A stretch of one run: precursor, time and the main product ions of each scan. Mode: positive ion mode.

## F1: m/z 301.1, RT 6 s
+++ 40-100%: 245.0, 282.9 | ++ 10-40%: 211.0, 211.9, 232.0, 232.8, 255.1, 272.0, 273.0, 276.8, 282.0, 284.0, 300.9 | + 0-10%: 170.9, 173.0, 189.0, 213.1, 225.1, 226.0, 240.3, 241.1, 246.1, 253.9, 259.0, 271.1, 277.8, 284.9

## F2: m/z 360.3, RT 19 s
+++ 40-100%: 341.1, 342.8 | ++ 10-40%: 289.1, 292.9, 313.1, 315.2, 331.0, 336.9, 341.9 | + 0-10%: 249.1, 268.3, 287.0, 290.9, 292.0, 296.9, 299.2, 303.1, 310.9, 314.0, 316.1, 317.1, 319.0, 332.0, 332.9, 351.1

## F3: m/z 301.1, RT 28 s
+++ 40-100%: 232.8, 245.0, 272.0, 282.9 | ++ 10-40%: 211.9, 232.0, 255.0, 273.0, 276.9, 282.0, 284.0, 300.8 | + 0-10%: 171.0, 211.0, 213.1, 225.1, 226.0, 240.3, 246.0, 254.0, 256.0, 257.0, 258.9, 259.9, 271.1, 274.1, 277.8, 284.9

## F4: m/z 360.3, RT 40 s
+++ 40-100%: 341.1, 342.0, 342.9 | ++ 10-40%: 291.0, 292.9, 313.2, 315.1, 336.9 | + 0-10%: 233.2, 268.3, 278.9, 289.2, 291.9, 297.0, 301.1, 303.2, 311.0, 314.1, 316.0, 317.2, 318.1, 319.1, 329.0, 331.0, 331.8, 333.0, 335.9, 351.1

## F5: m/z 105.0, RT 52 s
+++ 40-100%: 63.8, 86.9, 92.2 | ++ 10-40%: 61.9, 76.0, 83.3, 86.0, 93.1 | + 0-10%: 60.0, 62.9, 77.0, 79.0, 84.0, 87.9, 93.9, 101.1

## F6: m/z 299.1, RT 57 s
+++ 40-100%: 211.0, 271.0 | ++ 10-40%: 225.0, 274.7, 281.0 | + 0-10%: 179.0, 212.1, 226.1, 253.0, 257.0, 272.1, 276.9, 280.0, 282.1, 298.9

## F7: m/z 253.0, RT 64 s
+++ 40-100%: 210.1, 234.9 | ++ 10-40%: 129.1, 179.1, 193.0, 197.1, 207.1, 211.0, 234.0, 236.0 | + 0-10%: 123.1, 135.0, 136.0, 149.0, 165.0, 171.1, 175.1, 184.9, 195.0, 206.1, 208.1, 209.0, 217.1, 224.2, 225.0, 243.0, 243.7, 252.9

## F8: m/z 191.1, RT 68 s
+++ 40-100%: 172.9 | ++ 10-40%: 100.9, 114.8, 122.7, 131.0, 144.8, 148.9, 149.8, 173.9 | + 0-10%: 106.9, 116.9, 118.9, 121.0, 132.8, 135.0, 146.0, 147.0, 161.9, 163.1, 167.9, 172.0, 175.0

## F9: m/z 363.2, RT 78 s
+++ 40-100%: 149.0, 225.9, 226.9, 246.8, 344.0, 345.0, 346.0 | ++ 10-40%: 234.9, 245.0, 246.0, 265.0, 266.3, 294.0, 294.9, 303.0, 304.0, 305.0, 316.0, 317.0, 326.9 | + 0-10%: 242.1, 251.2, 306.0, 318.2, 321.0, 332.3, 336.2, 353.7

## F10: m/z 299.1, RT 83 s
+++ 40-100%: 210.9, 271.0 | ++ 10-40%: 225.0, 272.1 | + 0-10%: 136.0, 162.0, 211.9, 226.1, 239.1, 241.0, 249.1, 253.0, 257.0, 274.8, 276.9, 280.1, 281.0, 282.1, 290.7

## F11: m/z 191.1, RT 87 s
+++ 40-100%: 149.8, 172.9 | ++ 10-40%: 100.9, 114.9, 122.8, 130.9, 134.9, 144.8, 148.9, 173.9 | + 0-10%: 107.0, 117.0, 118.9, 121.0, 132.8, 146.0, 147.0, 148.1, 162.0, 163.1, 167.8, 172.0, 175.0

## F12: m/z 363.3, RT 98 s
+++ 40-100%: 149.0, 226.0, 227.0, 246.3, 246.9, 344.1, 345.0 | ++ 10-40%: 234.9, 265.0, 295.0, 304.0, 305.0, 316.0, 317.0, 326.9, 346.0 | + 0-10%: 177.0, 245.0, 251.1, 266.3, 293.9, 302.1, 303.1, 306.0, 319.1, 321.0, 325.0, 325.9

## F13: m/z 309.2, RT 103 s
+++ 40-100%: 135.9, 178.9, 221.0, 267.1, 291.1, 294.9, 299.6 | ++ 10-40%: 110.9, 134.9, 188.0, 191.0, 192.0, 192.9, 240.8, 250.0, 250.9, 263.0, 273.1, 290.1, 296.0, 300.3 | + 0-10%: 175.0, 219.1, 233.0, 249.0, 251.9, 268.1, 292.2

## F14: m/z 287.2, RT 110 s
+++ 40-100%: 218.8, 269.0 | ++ 10-40%: 150.0, 150.9, 168.9, 226.0, 240.9, 268.1 | + 0-10%: 112.8, 151.9, 157.0, 161.0, 170.0, 171.0, 175.0, 214.0, 218.0, 222.8, 225.0, 227.0, 229.0, 230.0, 240.1, 242.9, 245.1, 251.0, 270.1, 286.9

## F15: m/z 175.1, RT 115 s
+++ 40-100%: 157.0, 158.0 | ++ 10-40%: 59.9, 115.9, 130.0 | + 0-10%: 112.0, 113.9, 114.9, 128.9, 131.0, 132.9, 156.0

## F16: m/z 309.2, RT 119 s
+++ 40-100%: 178.9, 190.9, 221.1, 240.8, 291.1 | ++ 10-40%: 111.0, 134.9, 136.0, 188.1, 192.0, 193.0, 249.1, 250.0, 250.9, 251.9, 263.1, 267.1, 290.1, 295.0, 299.6 | + 0-10%: 132.9, 175.0, 180.0, 233.1, 264.1, 273.1, 292.2, 300.3

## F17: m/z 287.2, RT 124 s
+++ 40-100%: 218.8 | ++ 10-40%: 149.9, 150.9, 168.9, 240.9, 268.0, 268.9 | + 0-10%: 112.8, 152.0, 157.0, 160.9, 170.0, 170.9, 174.9, 214.0, 218.0, 222.8, 224.9, 225.9, 227.0, 229.0, 230.0, 240.0, 243.0, 245.1, 251.0, 270.1, 286.9

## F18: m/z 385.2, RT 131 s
+++ 40-100%: 287.0 | ++ 10-40%: 150.0, 210.0, 256.8, 258.8, 266.9, 268.0, 273.1, 288.1, 316.9, 324.2, 325.9, 327.0, 338.0, 366.1, 367.2, 368.2 | + 0-10%: 170.9, 248.8, 266.0, 268.9, 315.9, 325.1, 328.0, 338.9, 340.1, 341.0, 348.8

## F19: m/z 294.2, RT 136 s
+++ 40-100%: 176.9, 224.7, 275.0 | ++ 10-40%: 176.0, 225.9, 233.0, 235.0, 235.9, 257.0, 276.1, 277.0 | + 0-10%: 101.0, 119.9, 155.0, 166.0, 167.0, 175.1, 178.0, 208.9, 222.1, 223.1, 237.1, 247.1, 249.0, 252.2, 262.8, 265.0, 266.9

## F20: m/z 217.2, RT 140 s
+++ 40-100%: 80.8 | ++ 10-40%: 90.8, 98.7, 148.8, 198.9 | + 0-10%: 96.8, 129.0, 154.9, 156.9, 158.8, 173.0, 174.9, 188.9, 192.8, 198.0, 200.1

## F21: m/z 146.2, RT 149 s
+++ 40-100%: 71.9, 129.0 | ++ 10-40%: 74.9 | + 0-10%: 57.9, 86.9, 112.0, 129.9

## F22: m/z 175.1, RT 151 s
+++ 40-100%: 59.9, 157.0, 158.0 | ++ 10-40%: 115.9, 129.9 | + 0-10%: 111.9, 113.9

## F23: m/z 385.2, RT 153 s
+++ 40-100%: 287.1 | ++ 10-40%: 258.8, 273.0, 288.1, 324.3, 366.2, 367.2 | + 0-10%: 150.0, 170.9, 172.1, 203.1, 210.0, 252.1, 256.8, 266.0, 266.8, 268.0, 268.9, 272.1, 311.1, 316.8, 325.9, 326.8, 328.0, 338.2, 339.1, 340.2, 368.3

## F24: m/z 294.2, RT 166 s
+++ 40-100%: 276.9 | ++ 10-40%: 176.9, 224.9, 226.0, 236.0, 275.1, 276.1 | + 0-10%: 101.0, 119.9, 176.0, 178.0, 193.1, 208.9, 219.1, 223.1, 233.0, 235.0, 237.1, 247.0, 248.1, 249.1, 252.9, 257.1, 262.9, 265.2, 270.8

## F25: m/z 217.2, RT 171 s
+++ 40-100%: 80.8, 199.0 | ++ 10-40%: 90.8, 98.7, 148.8, 154.9, 173.1 | + 0-10%: 96.8, 127.1, 128.0, 129.0, 143.0, 147.0, 157.0, 158.9, 161.0, 169.1, 170.0, 171.0, 175.0, 175.9, 181.0, 189.0, 192.9, 198.0, 200.0, 204.7, 216.9

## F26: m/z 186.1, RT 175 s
+++ 40-100%: 167.0 | ++ 10-40%: 140.9, 144.9, 149.0, 167.9, 169.0 | + 0-10%: 71.0, 80.8, 81.9, 82.9, 85.0, 97.0, 104.0, 105.0, 111.0, 125.0, 126.0, 127.0, 129.0, 131.0, 139.0, 143.0, 143.9, 150.1, 157.0, 158.0, 159.0, 162.9

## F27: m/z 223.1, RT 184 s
+++ 40-100%: 176.9 | ++ 10-40%: 96.7, 162.8, 205.0 | + 0-10%: 164.0, 164.9, 166.0, 187.0, 206.9, 208.9, 210.9

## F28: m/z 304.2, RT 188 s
+++ 40-100%: 177.0, 285.1, 286.1, 286.9 | ++ 10-40%: 144.0, 161.0, 175.1, 176.0, 212.2, 235.9, 245.0, 246.0, 247.0 | + 0-10%: 142.9, 150.0, 178.0, 191.0, 193.0, 215.0, 233.1, 235.0, 243.0, 257.1, 259.1, 261.2, 267.1, 268.9, 275.1

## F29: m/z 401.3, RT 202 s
+++ 40-100%: 216.9, 225.9, 256.0, 272.9, 274.1, 274.8, 297.2, 311.3, 332.8, 342.1, 382.3, 383.3 | ++ 10-40%: 255.0, 264.8, 282.8, 283.3, 284.0, 284.9, 288.1, 296.4, 312.3, 340.8, 341.4, 343.0, 344.0, 355.0, 370.9, 384.2

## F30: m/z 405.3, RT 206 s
+++ 40-100%: 260.9, 286.8, 287.9, 288.8, 336.6, 347.2, 387.2 | ++ 10-40%: 149.0, 219.0, 268.9, 274.1, 274.9, 279.0, 290.0, 293.1, 335.2, 345.0, 346.0, 358.3, 359.1, 360.2, 369.1, 374.4, 386.3, 388.2 | + 0-10%: 169.0, 220.1, 337.4

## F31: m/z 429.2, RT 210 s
+++ 40-100%: 196.9, 311.2, 311.9, 312.8, 317.1, 325.4, 341.1, 360.8, 370.5, 393.0, 410.3, 411.3 | ++ 10-40%: 165.0, 301.2, 302.1, 309.3, 310.0, 313.9, 315.1, 316.1, 324.2, 358.3, 358.8, 359.8, 369.2, 372.1, 383.0, 401.0

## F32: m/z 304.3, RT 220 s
+++ 40-100%: 176.9, 285.1, 286.1, 286.9 | ++ 10-40%: 135.0, 144.0, 149.9, 161.0, 176.0, 212.2, 235.9, 245.0, 245.9, 247.0, 259.1, 275.0 | + 0-10%: 142.9, 175.1, 178.1, 184.1, 191.1, 235.1, 243.0, 257.1, 261.0, 267.1, 268.0, 294.2

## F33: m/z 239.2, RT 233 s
+++ 40-100%: 163.0, 221.0 | ++ 10-40%: 110.9, 112.7, 119.9, 122.9, 150.9, 179.1, 180.0, 181.0, 193.0, 203.0, 220.0, 222.1 | + 0-10%: 90.0, 133.0, 136.0, 139.0, 158.1, 161.0, 177.0, 178.0, 183.0, 192.0, 194.0, 195.0, 197.0, 211.0

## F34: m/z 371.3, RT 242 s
+++ 40-100%: 254.7, 259.0, 268.2 | ++ 10-40%: 129.0, 146.9, 240.9, 352.2, 353.3, 355.1 | + 0-10%: 110.9, 158.0, 235.0, 250.1, 273.1, 282.1, 283.2, 287.2, 299.8, 300.8, 309.4, 310.3, 311.4, 313.1, 324.3, 325.3, 329.2, 335.0, 354.2

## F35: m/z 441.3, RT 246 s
+++ 40-100%: 315.1 | ++ 10-40%: 206.8, 316.2, 372.7, 422.3, 423.3 | + 0-10%: 171.0, 208.9, 247.2, 249.2, 286.3, 301.2, 322.8, 323.8, 324.8, 325.8, 329.2, 338.4, 367.2, 381.2, 382.1, 382.9, 383.9, 395.2, 397.3, 405.2, 424.4

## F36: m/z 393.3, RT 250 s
+++ 40-100%: 148.9, 149.9, 260.8, 261.9, 280.0, 281.1 | ++ 10-40%: 133.9, 166.9, 168.0, 236.1, 250.1, 256.8, 264.1, 266.7, 274.8, 279.0, 282.1, 322.2, 323.2, 324.8, 374.2, 375.2 | + 0-10%: 216.9, 265.0, 276.9, 347.3, 348.3, 376.3

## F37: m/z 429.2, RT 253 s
+++ 40-100%: 301.1, 312.7, 317.1, 325.3, 370.6, 410.2, 411.2 | ++ 10-40%: 165.1, 193.0, 196.8, 205.1, 302.1, 303.0, 309.1, 309.8, 311.1, 311.9, 315.1, 316.1, 324.4, 326.3, 341.1, 358.6, 360.6, 369.3, 382.6, 392.7, 412.3

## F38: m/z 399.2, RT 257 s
+++ 40-100%: 296.3 | ++ 10-40%: 254.9, 272.8, 381.2 | + 0-10%: 129.0, 172.1, 226.0, 250.1, 270.8, 280.9, 282.9, 284.0, 287.1, 299.1, 301.1, 315.2, 330.7, 338.4, 341.0, 342.0, 380.3, 382.2

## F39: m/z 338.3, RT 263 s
+++ 40-100%: 303.3, 321.2 | ++ 10-40%: 304.2, 322.2 | + 0-10%: 123.1, 128.0, 135.0, 142.0, 149.0, 156.1, 163.0, 170.0, 177.0, 184.0, 191.1, 198.1, 205.1, 212.1, 219.1, 222.9, 226.1, 240.1, 254.1, 268.2, 282.2, 320.4

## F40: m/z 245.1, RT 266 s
+++ 40-100%: 200.0, 226.0, 227.1 | ++ 10-40%: 112.0, 169.0, 175.9, 176.9, 201.1 | + 0-10%: 86.0, 90.0, 112.9, 119.9, 129.0, 161.0, 162.0, 171.0, 175.1, 185.0, 187.0, 189.1, 198.1, 202.1, 203.0, 208.0, 209.1, 217.1, 228.1, 229.1

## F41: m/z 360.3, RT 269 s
+++ 40-100%: 184.0, 232.9, 234.9, 273.0, 315.1, 342.2, 343.1, 344.1 | ++ 10-40%: 184.9, 213.1, 220.2, 225.9, 232.0, 242.9, 244.1, 245.0, 245.9, 268.3, 270.1, 270.9, 292.9, 301.1, 303.0, 304.0, 314.3, 316.1, 326.0, 351.3

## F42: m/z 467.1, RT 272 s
+++ 40-100%: 232.9, 319.1, 337.0, 349.9, 350.9, 398.8, 448.2, 449.3 | ++ 10-40%: 234.9, 312.4, 338.2, 339.9, 347.9, 349.0, 351.9, 391.1, 397.9, 408.5, 420.0, 421.0, 422.5 | + 0-10%: 210.2, 340.9, 407.0, 409.2, 423.3, 430.9, 450.2

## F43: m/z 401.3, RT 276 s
+++ 40-100%: 216.8, 226.0, 274.7, 297.3, 311.3, 332.7, 382.3, 383.2 | ++ 10-40%: 227.0, 255.0, 256.1, 264.8, 272.8, 274.0, 282.8, 284.0, 284.9, 288.2, 296.2, 298.3, 341.2, 342.2, 343.0, 344.0, 355.1, 365.2, 384.2 | + 0-10%: 129.0

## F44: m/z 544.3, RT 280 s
+++ 40-100%: 184.0, 526.3 | ++ 10-40%: 485.2, 525.3 | + 0-10%: 185.0, 416.8, 418.8, 426.8, 427.8, 428.7, 476.2, 483.2, 484.3, 486.4, 497.8, 527.4

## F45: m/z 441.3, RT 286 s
+++ 40-100%: 315.0 | ++ 10-40%: 206.8, 316.1, 323.9, 324.8, 325.8, 372.6, 422.3, 423.2 | + 0-10%: 170.9, 208.9, 210.0, 247.1, 249.2, 286.2, 301.1, 322.9, 329.1, 339.1, 367.2, 381.1, 382.0, 383.0, 384.1, 394.8, 397.1, 404.9, 424.4

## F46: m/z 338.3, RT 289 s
+++ 40-100%: 303.3, 321.2 | ++ 10-40%: 304.2, 322.2 | + 0-10%: 128.0, 135.1, 142.0, 149.0, 156.0, 163.0, 170.0, 177.0, 184.1, 191.1, 198.1, 212.1, 219.1, 222.9, 226.1, 240.2, 254.2, 268.2, 282.2

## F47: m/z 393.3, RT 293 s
+++ 40-100%: 148.9, 149.9, 261.6, 279.9, 281.1, 374.0 | ++ 10-40%: 133.9, 167.0, 216.9, 236.1, 250.1, 256.8, 260.7, 264.1, 264.9, 266.7, 274.8, 276.8, 278.9, 282.2, 322.3, 323.2, 324.9, 334.9, 347.1, 375.1 | + 0-10%: 168.0, 275.9

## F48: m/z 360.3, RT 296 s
+++ 40-100%: 206.1, 232.8, 234.9, 273.1, 314.9, 342.2, 343.1, 344.1 | ++ 10-40%: 148.1, 172.1, 176.9, 184.0, 190.9, 214.1, 226.0, 227.0, 229.1, 245.0, 246.0, 249.1, 268.3, 270.9, 293.9, 303.0, 316.1, 317.1, 325.0, 353.0

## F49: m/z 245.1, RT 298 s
+++ 40-100%: 175.9, 176.9, 200.0, 226.0, 227.0 | ++ 10-40%: 86.0, 90.0, 111.9, 119.9, 169.1, 171.1, 187.0, 201.1, 228.1 | + 0-10%: 75.9, 112.9, 129.0, 131.9, 132.9, 163.0, 175.0, 185.0, 198.0, 199.0, 203.1, 208.1, 209.0, 217.0

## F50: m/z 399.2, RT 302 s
+++ 40-100%: 272.8, 296.2 | ++ 10-40%: 128.9, 226.0, 254.9, 270.8, 287.1, 301.2, 380.3, 381.2 | + 0-10%: 172.1, 220.1, 280.0, 280.9, 281.8, 282.9, 284.0, 288.1, 299.2, 315.2, 330.6, 338.1, 338.9, 341.0, 342.0, 353.1, 363.0, 382.2

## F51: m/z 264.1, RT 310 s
+++ 40-100%: 246.0 | ++ 10-40%: 83.9, 101.9 | + 0-10%: 196.8, 205.9, 206.8, 224.9, 228.0, 245.1, 247.1

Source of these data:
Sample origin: Hirudo medicinalis
MS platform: LTQ FT
Study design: Nano-DESI mass spectrometry imaging-free profiling of small metabolites directly from individual leech ganglia neurons and regions. Targeted MS/MS of selected ions was compared with commercial standards to validate identifications.
Method: data-dependent MS/MS
Material: Retzius neuron in ganglion
Study: Leech Ganglia small metabolites nanoDESI-MS/MS and Standards
